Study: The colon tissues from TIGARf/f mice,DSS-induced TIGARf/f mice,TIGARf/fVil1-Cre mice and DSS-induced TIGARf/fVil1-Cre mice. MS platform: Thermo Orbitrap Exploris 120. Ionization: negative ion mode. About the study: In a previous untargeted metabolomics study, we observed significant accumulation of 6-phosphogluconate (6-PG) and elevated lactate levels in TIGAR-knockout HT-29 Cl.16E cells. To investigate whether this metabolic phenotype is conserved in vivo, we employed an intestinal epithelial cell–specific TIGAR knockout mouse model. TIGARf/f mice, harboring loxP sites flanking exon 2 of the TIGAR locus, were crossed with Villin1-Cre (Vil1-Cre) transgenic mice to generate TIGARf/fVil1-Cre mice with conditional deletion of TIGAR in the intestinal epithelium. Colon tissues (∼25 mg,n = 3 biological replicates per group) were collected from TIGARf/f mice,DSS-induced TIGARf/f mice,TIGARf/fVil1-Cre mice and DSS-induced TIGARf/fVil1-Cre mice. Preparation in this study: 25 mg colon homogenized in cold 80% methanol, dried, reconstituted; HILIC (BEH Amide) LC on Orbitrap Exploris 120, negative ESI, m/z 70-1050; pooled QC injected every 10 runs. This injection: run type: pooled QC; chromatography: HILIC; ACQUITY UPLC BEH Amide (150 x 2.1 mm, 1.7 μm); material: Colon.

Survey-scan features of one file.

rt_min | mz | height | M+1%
0.98 | 156.9123 | 2.2e5 | -
0.99 | 248.1654 | 1.0e6 | -
0.99 | 483.3146 | 6.0e5 | -
0.99 | 195.1389 | 5.2e5 | -
0.99 | 171.8853 | 2.6e5 | -
1.00 | 396.1458 | 1.1e6 | -
1.00 | 475.1746 | 6.4e5 | -
1.00 | 183.0128 | 4.9e5 | -
1.00 | 172.9579 | 4.6e5 | -
1.00 | 177.0921 | 4.2e5 | -
1.00 | 369.1267 | 3.0e5 | -
1.00 | 557.1773 | 1.8e5 | -
1.00 | 210.9500 | 1.8e5 | -
1.00 | 144.8664 | 1.7e5 | -
1.00 | 166.9937 | 1.7e5 | -
1.01 | 179.0714 | 7.8e5 | -
1.01 | 166.0509 | 7.2e5 | -
1.01 | 160.9567 | 6.5e5 | -
1.01 | 119.0170 | 4.7e5 | -
1.01 | 337.1846 | 3.7e5 | -
1.01 | 325.3113 | 2.4e5 | -
1.01 | 413.1966 | 2.2e5 | -
1.01 | 481.1234 | 1.7e5 | -
1.01 | 167.0098 | 1.6e5 | -
1.01 | 163.0764 | 1.6e5 | -
1.01 | 166.0622 | 1.5e5 | -
1.01 | 196.9943 | 1.5e5 | -
1.01 | 350.1391 | 1.4e5 | -
1.01 | 411.3176 | 1.3e5 | -
1.01 | 251.1290 | 1.1e5 | -
1.02 | 213.9638 | 6.9e5 | -
1.02 | 198.9042 | 3.1e5 | -
1.02 | 111.0200 | 2.1e5 | -
1.02 | 241.0871 | 7.1e5 | -
1.02 | 323.1687 | 4.3e5 | -
1.02 | 382.1300 | 4.0e5 | -
1.02 | 169.0869 | 2.6e5 | -
1.02 | 155.0714 | 2.5e5 | -
1.02 | 461.1590 | 2.0e5 | -
1.02 | 149.0609 | 2.0e5 | -
1.02 | 116.9725 | 1.8e5 | -
1.02 | 161.0356 | 1.6e5 | -
1.02 | 162.9824 | 1.1e5 | -
1.03 | 152.0354 | 7.6e5 | -
1.03 | 243.1026 | 6.1e5 | -
1.03 | 385.1652 | 5.8e5 | 23
1.03 | 379.2486 | 3.2e5 | -
1.03 | 291.0911 | 2.5e5 | -
1.03 | 641.0906 | 1.2e5 | -
1.03 | 397.1864 | 1.1e5 | -
1.03 | 374.0450 | 1.0e5 | -
1.03 | 402.9998 | 9.8e4 | -
1.04 | 449.1736 | 9.5e5 | -
1.04 | 529.3050 | 7.1e5 | -
1.04 | 233.9714 | 6.8e5 | -
1.04 | 317.1612 | 5.3e5 | -
1.04 | 358.9456 | 2.4e5 | -
1.04 | 281.1425 | 2.2e5 | -
1.04 | 240.1031 | 2.1e5 | -
1.04 | 442.2912 | 1.9e5 | -
1.04 | 135.9533 | 1.7e5 | -
1.04 | 339.2897 | 1.6e5 | -
1.04 | 602.0889 | 1.5e5 | -
1.04 | 176.0716 | 1.4e5 | -
1.04 | 496.3834 | 1.4e5 | -
1.04 | 184.0104 | 1.4e5 | -
1.04 | 514.3498 | 1.0e5 | -
1.04 | 425.3048 | 1.0e5 | -
1.05 | 185.1547 | 3.6e5 | -
1.05 | 421.1410 | 2.6e5 | -
1.05 | 367.0326 | 1.4e5 | -
1.05 | 219.9559 | 1.1e5 | -
1.05 | 419.2384 | 1.1e5 | -
1.06 | 283.1374 | 4.1e5 | -
1.06 | 428.1701 | 4.0e5 | -
1.06 | 333.1561 | 3.3e5 | -
1.06 | 179.0238 | 2.1e5 | -
1.06 | 168.0305 | 1.8e5 | -
1.06 | 469.0291 | 1.5e5 | -
1.07 | 144.0455 | 1.1e6 | -
1.07 | 85.0043 | 1.0e6 | -
1.07 | 428.1851 | 6.3e5 | 29
1.07 | 515.3370 | 3.2e5 | -
1.07 | 269.2124 | 1.5e5 | -
1.07 | 353.1788 | 1.0e5 | -
1.08 | 363.3263 | 1.1e6 | -
1.08 | 441.2989 | 9.2e5 | -
1.08 | 365.3421 | 9.2e5 | -
1.08 | 153.0227 | 7.0e5 | -
1.08 | 361.3115 | 6.0e5 | 27
1.08 | 297.2436 | 2.3e5 | -
1.08 | 256.1167 | 2.1e5 | -
1.08 | 225.0078 | 1.8e5 | -
1.08 | 96.9601 | 1.8e5 | -
1.08 | 135.9711 | 1.6e5 | -
1.08 | 228.0777 | 1.2e5 | -
1.08 | 258.0228 | 1.1e5 | -
1.08 | 502.8500 | 1.1e5 | -
1.09 | 403.2119 | 8.6e5 | -
1.09 | 154.0635 | 7.3e5 | -
1.09 | 415.2835 | 4.8e5 | -
1.09 | 101.0608 | 4.7e5 | -
1.09 | 224.0276 | 3.3e5 | -
1.09 | 339.3271 | 3.2e5 | -
1.09 | 167.1442 | 3.1e5 | -
1.09 | 241.0870 | 2.4e5 | -
1.09 | 184.9276 | 1.5e5 | -
1.09 | 203.0231 | 1.1e5 | -
1.09 | 455.2807 | 1.0e5 | -
1.10 | 396.2496 | 8.5e5 | -
1.10 | 209.9900 | 3.0e5 | -
1.10 | 257.1396 | 2.8e5 | -
1.10 | 242.9665 | 1.5e5 | -
1.10 | 339.1633 | 1.3e5 | -
1.10 | 250.9760 | 1.3e5 | -
1.10 | 157.0394 | 1.1e5 | -
1.11 | 294.1798 | 2.1e5 | -
1.11 | 635.5015 | 1.1e6 | -
1.11 | 96.0203 | 6.3e5 | -
1.11 | 549.3200 | 5.6e5 | -
1.11 | 399.2182 | 5.6e5 | -
1.11 | 135.0429 | 4.2e5 | -
1.11 | 182.0463 | 4.2e5 | -
1.11 | 121.0156 | 3.3e5 | -
1.12 | 348.2513 | 9.9e5 | -
1.12 | 379.2251 | 9.8e5 | -
1.12 | 377.2361 | 9.6e5 | -
1.12 | 75.8089 | 8.6e5 | -
1.12 | 129.0557 | 8.5e5 | -
1.12 | 346.2357 | 7.7e5 | -
1.12 | 317.1611 | 6.9e5 | -
1.12 | 159.0564 | 5.8e5 | -
1.12 | 145.0268 | 5.6e5 | -
1.12 | 467.2391 | 3.7e5 | -
1.12 | 201.0712 | 3.5e5 | -
1.12 | 167.8775 | 2.6e5 | -
1.13 | 655.4714 | 1.1e6 | 50
1.13 | 203.0740 | 8.0e5 | -
1.13 | 117.9287 | 7.6e5 | -
1.13 | 119.9470 | 4.0e5 | -
1.14 | 561.4867 | 1.1e6 | -
1.14 | 364.2102 | 1.1e6 | -
1.14 | 223.1340 | 7.5e5 | -
1.14 | 160.0376 | 4.6e5 | -
1.14 | 144.0316 | 3.7e5 | -
1.15 | 146.0347 | 3.4e5 | -
1.15 | 601.4469 | 9.5e5 | -
1.15 | 405.2272 | 6.3e5 | -
1.15 | 359.2204 | 5.7e5 | -
1.15 | 461.2939 | 3.8e5 | -
1.15 | 432.1925 | 3.0e5 | -
1.15 | 109.0156 | 2.3e5 | -
1.16 | 339.2896 | 9.7e5 | -
1.16 | 237.1861 | 6.4e5 | -
1.16 | 375.2567 | 6.3e5 | -
1.16 | 313.1916 | 6.1e5 | -
1.16 | 431.1945 | 5.4e5 | -
1.16 | 631.4314 | 5.3e5 | -
1.17 | 239.2016 | 8.3e5 | -
1.17 | 325.2750 | 7.5e5 | -
1.17 | 135.0452 | 6.8e5 | -
1.17 | 185.1548 | 4.3e5 | -
1.17 | 501.2419 | 3.9e5 | -
1.18 | 205.1598 | 4.8e5 | -
1.18 | 181.0506 | 3.5e5 | -
1.18 | 301.1661 | 3.3e5 | -
1.18 | 211.9467 | 2.6e5 | -
1.18 | 127.9986 | 1.9e5 | -
1.18 | 118.9269 | 1.4e5 | -
1.19 | 165.0669 | 7.9e5 | -
1.19 | 292.1895 | 5.3e5 | -
1.19 | 166.0146 | 4.6e5 | -
1.19 | 319.2278 | 3.1e5 | -
1.19 | 95.0251 | 1.3e5 | -
1.19 | 159.0425 | 1.2e5 | -
1.19 | 268.1303 | 1.0e5 | -
1.19 | 337.2746 | 1.0e5 | -
1.20 | 311.2593 | 1.1e6 | 19
1.20 | 307.1899 | 1.1e6 | -
1.20 | 259.0726 | 2.3e5 | -
1.20 | 531.3327 | 1.9e5 | -
1.20 | 339.2318 | 1.3e5 | -
1.20 | 85.0295 | 1.2e5 | -
1.20 | 502.8502 | 1.1e5 | -
1.20 | 337.0386 | 1.1e5 | -
1.20 | 355.1939 | 1.1e5 | -
1.20 | 389.1921 | 1.0e5 | -
1.21 | 333.0076 | 9.6e5 | -
1.21 | 115.0401 | 6.3e5 | -
1.21 | 295.1892 | 5.5e5 | -
1.21 | 489.2130 | 5.1e5 | 27
1.21 | 519.3690 | 3.8e5 | 34
1.21 | 379.2462 | 3.7e5 | 21
1.21 | 172.0404 | 2.7e5 | -
1.21 | 429.1916 | 2.6e5 | -
1.21 | 503.1914 | 1.1e5 | -
1.21 | 166.0622 | 1.0e5 | -
1.21 | 196.9943 | 1.0e5 | -
1.22 | 305.1736 | 7.4e5 | -
1.22 | 298.0358 | 3.4e5 | -
1.22 | 285.0994 | 2.4e5 | -
1.22 | 439.3176 | 2.3e5 | 28
1.22 | 217.0170 | 1.7e5 | -
1.22 | 239.0317 | 1.6e5 | -
1.22 | 275.1687 | 1.5e5 | -
1.22 | 94.9654 | 1.3e5 | -
1.22 | 309.2436 | 1.2e5 | -
1.22 | 154.9474 | 1.2e5 | -
1.22 | 225.9946 | 1.2e5 | -
1.22 | 83.0251 | 1.1e5 | -
1.23 | 201.0668 | 9.8e5 | -
1.23 | 341.1789 | 1.7e5 | -
1.23 | 353.1991 | 1.2e5 | -
1.23 | 258.0883 | 1.1e5 | -
1.24 | 363.1760 | 6.0e5 | -
1.24 | 247.1704 | 2.8e5 | -
1.24 | 283.2281 | 2.4e5 | -
1.24 | 355.3213 | 1.5e5 | -
1.24 | 208.9876 | 1.2e5 | -
1.24 | 445.1862 | 6.8e5 | 26
1.24 | 84.9512 | 6.2e5 | -
1.24 | 491.3375 | 4.2e5 | -
1.24 | 149.0609 | 3.4e5 | -
1.24 | 341.3055 | 2.8e5 | -
1.24 | 483.3141 | 2.7e5 | -
1.24 | 320.9971 | 1.1e5 | -
1.24 | 168.0303 | 1.1e5 | -
1.24 | 421.2022 | 1.0e5 | -
1.25 | 345.2042 | 1.0e6 | -
1.25 | 197.1547 | 1.0e6 | 15
1.25 | 305.2123 | 9.8e5 | -
1.25 | 347.2586 | 8.8e5 | -
1.25 | 305.0231 | 6.2e5 | -
1.25 | 405.2258 | 5.7e5 | -
1.25 | 160.0407 | 5.0e5 | -
1.25 | 211.1704 | 3.6e5 | -
1.25 | 279.1580 | 2.2e5 | -
1.25 | 227.0310 | 1.4e5 | -
1.25 | 433.2177 | 1.0e5 | -
1.25 | 402.9998 | 1.0e5 | -
1.26 | 267.1579 | 7.7e5 | -
1.26 | 351.2148 | 5.1e5 | -
1.26 | 315.2541 | 4.5e5 | -
1.26 | 225.9267 | 3.4e5 | -
1.26 | 299.1326 | 2.6e5 | -
1.26 | 312.1720 | 2.0e5 | -
1.26 | 397.2565 | 1.5e5 | -
1.26 | 144.8664 | 1.1e5 | -
1.26 | 192.8563 | 1.0e5 | -
1.26 | 417.8723 | 1.0e5 | -
1.27 | 299.1628 | 1.1e6 | -
1.27 | 178.9954 | 9.3e5 | -
1.27 | 410.3142 | 8.7e5 | -
1.27 | 244.8971 | 6.4e5 | 17
1.27 | 225.1108 | 6.2e5 | -
1.27 | 495.3807 | 4.4e5 | -
1.27 | 151.9846 | 4.2e5 | -
1.27 | 180.0306 | 3.2e5 | -
1.27 | 217.0613 | 1.8e5 | -
1.27 | 327.1634 | 1.2e5 | -
1.27 | 219.8753 | 1.1e5 | -
1.27 | 249.8919 | 1.0e5 | -
1.28 | 198.9042 | 4.4e5 | -
1.28 | 387.0257 | 3.7e5 | -
1.28 | 178.0509 | 2.8e5 | -
1.28 | 401.8983 | 1.9e5 | -
1.28 | 116.9725 | 1.7e5 | -
1.28 | 301.1294 | 1.3e5 | -
1.28 | 469.0290 | 1.3e5 | -
1.28 | 197.9064 | 1.2e5 | -
1.28 | 100.0040 | 1.2e5 | -
1.28 | 236.9921 | 1.0e5 | -
1.29 | 313.2749 | 7.8e5 | 19
1.29 | 323.2593 | 5.4e5 | -
1.29 | 227.0938 | 3.4e5 | -
1.29 | 301.2173 | 2.2e5 | -
1.29 | 337.3113 | 1.6e5 | -
1.29 | 222.9525 | 1.3e5 | -
1.29 | 395.2777 | 1.2e5 | -
1.29 | 441.3006 | 1.2e5 | -
1.29 | 307.9976 | 1.0e5 | -
1.29 | 390.0002 | 1.0e5 | -
1.30 | 321.2437 | 9.3e5 | 21
1.30 | 253.2173 | 9.2e5 | -
1.30 | 167.0201 | 5.9e5 | -
1.30 | 381.2620 | 3.7e5 | 18
1.30 | 335.1465 | 3.0e5 | -
1.30 | 149.0096 | 2.7e5 | -
1.30 | 275.0675 | 2.4e5 | -
1.30 | 403.2467 | 1.5e5 | -
1.30 | 201.9062 | 1.4e5 | -
1.31 | 159.0564 | 8.7e5 | -
1.31 | 472.3467 | 7.4e5 | -
1.31 | 189.0669 | 7.1e5 | -
1.31 | 345.2431 | 3.8e5 | -
1.32 | 401.2307 | 9.8e5 | 23
1.32 | 343.2273 | 8.5e5 | 22
1.32 | 287.2228 | 6.9e5 | -
1.32 | 307.2279 | 3.4e5 | -
1.32 | 369.2256 | 3.2e5 | -
1.32 | 199.8499 | 1.5e5 | -
1.32 | 496.3839 | 1.5e5 | -
1.32 | 471.3334 | 1.4e5 | -
1.33 | 377.2305 | 5.7e5 | -
1.33 | 117.0206 | 1.6e5 | -
1.33 | 229.0618 | 1.2e5 | -
1.33 | 250.9761 | 1.1e5 | -
1.34 | 285.2435 | 1.1e6 | 19
1.34 | 293.2119 | 5.7e5 | -
1.34 | 183.1390 | 5.7e5 | -
1.34 | 321.1301 | 3.8e5 | -
1.34 | 241.1445 | 3.4e5 | -
1.34 | 242.1012 | 2.7e5 | -
1.34 | 381.2305 | 1.2e5 | -
1.35 | 839.4859 | 9.7e5 | 63
1.35 | 412.2526 | 8.6e5 | -
1.35 | 498.3546 | 7.0e5 | 34
1.35 | 93.5011 | 6.5e5 | -
1.35 | 923.5061 | 6.2e5 | 54
1.35 | 925.5194 | 5.7e5 | -
1.35 | 470.3237 | 4.6e5 | -
1.35 | 315.1966 | 4.3e5 | -
1.35 | 276.0515 | 3.7e5 | -
1.35 | 950.4724 | 3.6e5 | 66
1.35 | 96.3916 | 3.4e5 | -
1.35 | 340.2019 | 3.3e5 | -
1.35 | 136.8917 | 3.0e5 | -
1.35 | 1029.5077 | 2.6e5 | 53
1.35 | 96.5032 | 2.4e5 | -
1.35 | 951.5346 | 2.3e5 | 46
1.35 | 411.3174 | 2.0e5 | -
1.35 | 963.4791 | 1.9e5 | -
1.35 | 287.1403 | 1.6e5 | -
1.35 | 167.1441 | 1.6e5 | -
1.35 | 254.1397 | 1.5e5 | -
1.35 | 379.2962 | 1.4e5 | -
1.35 | 350.1393 | 1.2e5 | -
1.35 | 298.1452 | 1.2e5 | -
1.35 | 159.9392 | 1.0e5 | -
1.35 | 223.1339 | 1.0e5 | -
1.36 | 90.8344 | 1.1e6 | -
1.36 | 899.5053 | 1.0e6 | 54
1.36 | 134.8947 | 8.4e5 | -
1.36 | 281.2121 | 8.1e5 | -
1.36 | 176.0353 | 7.7e5 | -
1.36 | 901.5197 | 5.9e5 | 50
1.36 | 90.9459 | 5.4e5 | -
1.36 | 241.1809 | 4.7e5 | -
1.36 | 91.0583 | 4.6e5 | -
1.36 | 267.1237 | 4.4e5 | -
1.36 | 169.1234 | 4.2e5 | -
1.36 | 227.1652 | 4.0e5 | -
1.36 | 353.2305 | 4.0e5 | -
1.36 | 166.0146 | 3.8e5 | -
1.36 | 93.7250 | 3.4e5 | -
1.36 | 93.6126 | 3.4e5 | -
1.36 | 461.3765 | 3.3e5 | -
1.36 | 234.0408 | 2.8e5 | -
1.36 | 179.0348 | 2.4e5 | -
1.36 | 379.2468 | 2.4e5 | -
1.36 | 765.5081 | 1.9e5 | -
1.36 | 161.9137 | 1.7e5 | -
1.36 | 486.3191 | 1.6e5 | -
1.36 | 902.4777 | 1.6e5 | -
1.36 | 194.0823 | 1.5e5 | -
1.36 | 260.0566 | 1.4e5 | -
1.36 | 514.3493 | 1.2e5 | -
1.36 | 210.9347 | 1.2e5 | -
1.36 | 92.0254 | 1.2e5 | -
1.36 | 235.1375 | 7.5e5 | -
1.36 | 559.4733 | 6.3e5 | -
1.36 | 225.1108 | 6.1e5 | -
1.36 | 875.5058 | 5.3e5 | -
1.36 | 119.9761 | 4.3e5 | -
1.36 | 505.2078 | 3.9e5 | -
1.36 | 145.0268 | 3.6e5 | -
1.36 | 397.2218 | 1.9e5 | -
1.36 | 549.3795 | 1.9e5 | -
1.37 | 333.2071 | 9.6e5 | -
1.37 | 213.1496 | 8.0e5 | -
1.37 | 273.1345 | 6.5e5 | -
1.37 | 743.4869 | 6.4e5 | -
1.37 | 351.2152 | 5.0e5 | -
1.37 | 253.1081 | 4.0e5 | -
1.37 | 851.5053 | 3.8e5 | -
1.37 | 199.1340 | 3.2e5 | -
1.37 | 233.1547 | 3.1e5 | -
1.37 | 257.2122 | 2.7e5 | -
1.37 | 789.5075 | 2.5e5 | -
1.37 | 245.0569 | 2.5e5 | -
1.37 | 207.1391 | 2.5e5 | -
1.37 | 251.1287 | 2.3e5 | -
1.37 | 239.1653 | 2.2e5 | -
1.37 | 251.1654 | 2.1e5 | -
1.37 | 746.5051 | 1.9e5 | -
1.37 | 285.2073 | 1.5e5 | -
1.37 | 165.0305 | 1.5e5 | -
1.38 | 80.9652 | 1.2e6 | -
1.38 | 149.0609 | 8.8e5 | -
1.38 | 313.2385 | 8.7e5 | -
